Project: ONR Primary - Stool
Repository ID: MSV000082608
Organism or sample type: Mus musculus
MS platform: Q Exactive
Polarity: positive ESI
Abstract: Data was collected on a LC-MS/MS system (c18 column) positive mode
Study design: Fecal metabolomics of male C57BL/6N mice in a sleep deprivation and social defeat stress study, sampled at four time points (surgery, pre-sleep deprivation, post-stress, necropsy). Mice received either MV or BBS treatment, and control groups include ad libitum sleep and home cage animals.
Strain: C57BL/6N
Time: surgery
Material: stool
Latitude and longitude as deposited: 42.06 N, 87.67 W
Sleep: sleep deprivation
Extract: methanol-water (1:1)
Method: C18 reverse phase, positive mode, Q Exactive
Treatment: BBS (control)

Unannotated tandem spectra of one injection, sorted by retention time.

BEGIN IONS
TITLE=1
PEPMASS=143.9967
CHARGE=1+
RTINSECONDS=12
84.9598 100
97.0075 10
102.9703 14
120.0236 24
120.9810 5
122.0191 46
END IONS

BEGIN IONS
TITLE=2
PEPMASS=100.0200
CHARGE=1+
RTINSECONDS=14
58.9981 65
59.9408 7
77.0085 46
82.0138 100
83.0143 5
95.0188 8
END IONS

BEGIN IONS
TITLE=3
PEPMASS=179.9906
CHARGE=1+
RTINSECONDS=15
133.0344 10
138.9635 5
156.9746 58
157.0343 4
157.9755 4
161.0294 12
161.9799 3
170.9906 4
174.9851 40
179.9905 100
END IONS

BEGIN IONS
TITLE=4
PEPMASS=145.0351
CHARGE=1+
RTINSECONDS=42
84.9598 26
97.0072 8
102.9705 4
121.9663 6
122.0191 100
END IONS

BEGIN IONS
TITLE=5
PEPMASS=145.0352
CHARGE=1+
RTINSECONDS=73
84.9597 26
97.0074 8
102.9704 4
117.0697 6
121.9661 4
122.0191 100
END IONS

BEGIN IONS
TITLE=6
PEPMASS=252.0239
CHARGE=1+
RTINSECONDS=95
54.8927 4
108.9209 5
207.0765 29
233.0916 30
252.0239 100
END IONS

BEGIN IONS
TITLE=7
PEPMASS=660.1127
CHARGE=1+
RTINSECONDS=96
78.0040 5
115.8830 5
198.0618 5
238.0397 8
264.0174 100
282.0271 76
283.0315 8
453.0602 68
END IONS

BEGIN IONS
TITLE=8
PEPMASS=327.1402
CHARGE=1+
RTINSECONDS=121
70.0653 10
84.0808 12
86.0966 6
110.0710 8
147.1290 6
156.0476 6
156.0763 11
172.8884 5
175.2112 5
327.1412 100
END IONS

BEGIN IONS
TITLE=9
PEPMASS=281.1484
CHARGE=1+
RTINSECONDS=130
70.0653 7
81.0697 5
84.0809 11
90.0363 5
96.0443 6
110.0704 6
120.0810 7
144.1015 13
165.0665 6
281.1477 100
END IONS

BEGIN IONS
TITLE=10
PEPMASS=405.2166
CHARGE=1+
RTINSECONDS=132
84.0809 34
132.0840 100
405.2174 10
END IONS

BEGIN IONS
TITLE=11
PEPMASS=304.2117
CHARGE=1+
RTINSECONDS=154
84.0809 29
86.0968 18
101.0597 39
118.0863 32
142.0863 32
160.0969 100
187.0392 32
260.1845 30
286.2025 18
304.2098 67
END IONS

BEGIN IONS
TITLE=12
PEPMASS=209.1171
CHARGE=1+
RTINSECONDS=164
93.0700 25
107.0857 35
121.1010 37
131.0858 36
135.1169 33
145.1011 65
149.0961 100
163.1113 64
191.1072 38
209.1156 60
END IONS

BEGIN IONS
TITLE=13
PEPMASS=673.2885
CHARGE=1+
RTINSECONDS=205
163.0603 37
204.0630 31
205.0706 36
329.1466 40
343.1650 38
344.1727 92
361.1156 100
501.1857 43
641.2579 47
673.2859 30
END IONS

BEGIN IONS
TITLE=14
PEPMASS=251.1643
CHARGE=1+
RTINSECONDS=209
81.0336 82
81.0700 40
93.0699 33
95.0491 48
95.0854 36
131.0854 68
187.1481 52
205.1586 37
233.1537 80
251.1615 100
END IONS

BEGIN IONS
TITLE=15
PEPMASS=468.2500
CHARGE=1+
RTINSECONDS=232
110.0713 16
156.0771 12
164.0708 6
285.1594 16
343.1650 27
344.1728 100
345.1773 10
468.2479 21
END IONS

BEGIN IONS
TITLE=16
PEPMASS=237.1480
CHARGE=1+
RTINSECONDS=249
67.0545 35
79.0544 20
81.0700 50
93.0697 25
95.0854 100
109.1012 49
121.0650 34
177.1272 48
191.1427 19
237.1460 62
END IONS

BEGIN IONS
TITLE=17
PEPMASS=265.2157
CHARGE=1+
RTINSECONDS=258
67.0545 84
81.0698 100
93.0699 48
95.0855 92
107.0856 35
109.1011 69
121.1010 44
123.1170 31
147.1169 33
265.2184 69
END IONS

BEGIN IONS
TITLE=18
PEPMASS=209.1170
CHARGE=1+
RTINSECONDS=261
67.0545 47
81.0699 77
93.0698 59
95.0855 72
107.0853 46
111.0439 66
149.0958 61
163.1119 53
191.1062 94
209.1151 100
END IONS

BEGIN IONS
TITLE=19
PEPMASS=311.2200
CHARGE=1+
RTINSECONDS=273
67.0545 7
81.0701 8
83.0856 6
93.0698 5
95.0855 12
111.0803 12
121.1009 6
139.1116 6
293.2118 8
311.2189 100
END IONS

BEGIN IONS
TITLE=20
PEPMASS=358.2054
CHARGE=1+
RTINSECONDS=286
56.9653 4
317.1784 55
335.1891 100
336.1929 8
353.1999 14
END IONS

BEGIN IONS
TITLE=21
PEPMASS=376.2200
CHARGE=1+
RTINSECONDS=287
95.0858 8
317.1789 45
335.1890 100
336.1940 8
353.2001 20
END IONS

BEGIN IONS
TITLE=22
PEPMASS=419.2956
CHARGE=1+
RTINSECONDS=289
81.0700 40
95.0856 33
109.1016 29
119.0854 42
157.1014 53
159.1177 31
171.1176 31
197.1326 51
199.1481 91
419.2901 100
END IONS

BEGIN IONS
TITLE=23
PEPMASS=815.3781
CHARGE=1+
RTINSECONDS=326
62.9821 30
225.0848 4
323.1957 26
355.2223 30
419.1832 100
420.1876 6
543.1340 5
651.8038 5
789.2752 5
END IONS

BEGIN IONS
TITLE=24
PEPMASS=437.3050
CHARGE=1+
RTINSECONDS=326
81.0702 45
95.0855 62
119.0857 47
145.1013 53
147.1168 48
159.1169 62
173.1323 59
187.1480 70
201.1636 47
437.3015 100
END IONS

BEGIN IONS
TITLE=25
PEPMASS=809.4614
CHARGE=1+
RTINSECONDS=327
62.9822 24
73.0284 7
113.9305 5
126.9440 8
355.2215 25
419.1827 100
647.3472 6
674.6589 8
END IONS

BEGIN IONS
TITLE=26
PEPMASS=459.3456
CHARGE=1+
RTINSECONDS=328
81.0700 26
95.0857 49
107.0855 33
109.1012 35
119.0856 31
121.1013 31
149.0963 26
159.1168 28
161.1323 27
459.3514 100
END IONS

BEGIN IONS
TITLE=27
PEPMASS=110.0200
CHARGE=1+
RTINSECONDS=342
67.0545 12
77.9989 12
87.0041 100
88.0042 6
96.0093 9
END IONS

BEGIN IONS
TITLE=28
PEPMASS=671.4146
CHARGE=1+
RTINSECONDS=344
81.0698 78
93.0697 100
158.9417 64
185.2328 68
248.2169 61
319.7448 62
END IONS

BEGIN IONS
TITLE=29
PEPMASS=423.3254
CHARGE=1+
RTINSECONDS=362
95.0855 95
107.0853 58
109.1011 61
119.0856 68
121.1011 61
145.1010 66
159.1169 58
173.1327 58
187.1478 62
423.3222 100
END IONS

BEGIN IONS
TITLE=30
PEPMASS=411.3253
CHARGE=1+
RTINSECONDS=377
81.0699 61
95.0854 91
107.0855 63
109.1011 84
121.1012 50
149.0961 100
159.1165 52
161.1326 53
175.1115 86
189.1269 57
END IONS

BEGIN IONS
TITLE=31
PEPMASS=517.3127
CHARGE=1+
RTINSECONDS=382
55.0547 60
69.0703 67
95.0855 100
104.1072 69
121.1006 93
149.1327 52
161.1324 58
177.1636 58
279.1562 52
342.0910 54
END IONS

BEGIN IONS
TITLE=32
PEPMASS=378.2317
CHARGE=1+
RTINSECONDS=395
243.0919 9
319.1942 48
337.2048 100
338.2086 7
355.2159 36
END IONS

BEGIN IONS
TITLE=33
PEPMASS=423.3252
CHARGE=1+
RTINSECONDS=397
95.0855 77
119.0855 45
121.1010 58
145.1011 56
147.1170 48
175.1482 50
187.1481 57
189.1635 46
201.1635 50
423.3220 100
END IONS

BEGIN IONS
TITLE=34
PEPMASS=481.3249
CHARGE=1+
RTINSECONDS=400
53.0680 5
67.0543 7
81.0698 10
109.1008 7
126.0214 11
154.1786 5
156.8886 6
337.2525 9
441.2254 8
481.3314 100
END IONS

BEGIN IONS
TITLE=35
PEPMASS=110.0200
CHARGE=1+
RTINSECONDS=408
67.0546 7
77.9989 13
87.0041 100
88.0042 6
96.0092 9
END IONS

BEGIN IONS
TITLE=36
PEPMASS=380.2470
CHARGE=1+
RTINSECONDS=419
321.2098 51
338.1861 8
339.2208 100
340.2255 7
357.2313 45
END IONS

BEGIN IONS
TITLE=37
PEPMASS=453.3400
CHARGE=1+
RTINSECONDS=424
95.0854 66
107.0855 54
119.0855 65
121.1012 52
159.1171 62
161.1325 91
199.1475 53
201.1637 73
219.1743 100
453.3360 51
END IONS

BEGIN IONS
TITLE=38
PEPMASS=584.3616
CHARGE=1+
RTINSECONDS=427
84.9599 15
543.3362 19
561.3454 100
562.3450 15
579.3591 5
584.3641 4
END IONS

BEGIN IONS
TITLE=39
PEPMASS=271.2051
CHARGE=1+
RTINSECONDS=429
81.0701 13
95.0853 13
109.1010 26
119.0858 12
133.1010 12
159.1169 30
161.1330 12
213.1633 12
253.1948 22
271.2074 100
END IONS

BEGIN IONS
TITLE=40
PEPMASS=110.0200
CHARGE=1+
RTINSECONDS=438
67.0545 7
77.9989 13
87.0040 100
88.0042 6
96.0092 7
END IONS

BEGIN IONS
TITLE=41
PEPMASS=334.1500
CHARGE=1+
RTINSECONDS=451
72.9373 12
90.9479 7
121.1009 12
189.0048 10
199.0234 6
225.0415 8
261.3175 7
331.1334 9
332.1404 10
334.1535 100
END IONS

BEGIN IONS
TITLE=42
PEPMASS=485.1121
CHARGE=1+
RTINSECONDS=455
312.7094 7
462.5316 7
485.1099 100
END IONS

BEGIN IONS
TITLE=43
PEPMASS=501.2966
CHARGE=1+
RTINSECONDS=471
114.8838 3
181.1982 3
344.0195 4
418.0152 4
501.2956 100
END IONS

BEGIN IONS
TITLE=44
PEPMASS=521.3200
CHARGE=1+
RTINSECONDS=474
80.9481 21
95.0853 6
148.0032 7
168.9821 5
170.0496 5
288.7813 5
503.3125 5
521.3220 100
END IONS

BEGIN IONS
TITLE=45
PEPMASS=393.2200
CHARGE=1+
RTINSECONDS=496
307.1341 17
309.1493 25
311.1656 19
327.1622 17
329.1765 100
330.1797 13
347.1879 38
352.1957 4
END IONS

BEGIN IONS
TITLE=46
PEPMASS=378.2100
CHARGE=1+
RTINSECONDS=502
331.1347 4
333.1507 14
335.1666 54
337.1820 100
338.1846 7
353.1773 13
355.1924 64
END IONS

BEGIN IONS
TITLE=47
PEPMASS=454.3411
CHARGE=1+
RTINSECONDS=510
71.1018 7
172.0493 11
213.1034 6
305.2812 8
375.0793 9
454.3421 100
END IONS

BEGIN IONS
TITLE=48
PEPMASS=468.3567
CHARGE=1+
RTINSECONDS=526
140.0018 2
186.0651 13
187.0361 2
305.0035 2
305.2809 11
428.4463 2
468.3565 100
END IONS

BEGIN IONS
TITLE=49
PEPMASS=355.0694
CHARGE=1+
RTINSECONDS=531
61.0109 18
73.0470 41
79.0209 18
91.0573 100
93.0366 21
95.0158 39
117.0731 20
131.0883 22
285.0092 57
355.0699 34
END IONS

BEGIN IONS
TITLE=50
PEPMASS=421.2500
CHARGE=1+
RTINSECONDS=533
335.1668 17
337.1812 23
339.1971 21
355.1913 15
357.2087 100
358.2117 9
375.2195 28
END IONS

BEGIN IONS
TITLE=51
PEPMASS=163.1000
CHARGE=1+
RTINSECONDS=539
71.9295 5
72.9373 35
90.9477 17
113.9636 100
131.9741 47
133.9533 4
154.9902 4
163.0977 33
END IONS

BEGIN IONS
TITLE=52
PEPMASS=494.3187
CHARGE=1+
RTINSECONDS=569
57.0704 17
77.9866 5
253.0421 68
258.7452 5
309.1043 58
355.2075 5
365.1680 100
376.3510 5
399.2721 5
421.2308 35
END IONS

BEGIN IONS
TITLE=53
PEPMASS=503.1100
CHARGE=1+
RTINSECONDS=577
70.8914 7
73.0472 8
91.0571 13
167.0556 38
239.0944 11
281.0508 11
299.0608 100
300.0614 12
344.9736 8
358.8550 7
END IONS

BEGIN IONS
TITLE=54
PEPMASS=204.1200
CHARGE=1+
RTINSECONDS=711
72.9373 8
112.9666 11
113.9636 100
122.0713 5
131.9741 38
154.9901 9
END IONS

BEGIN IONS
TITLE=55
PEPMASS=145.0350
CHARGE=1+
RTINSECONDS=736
62.9294 6
84.9597 19
97.0075 7
121.9660 24
122.0191 100
END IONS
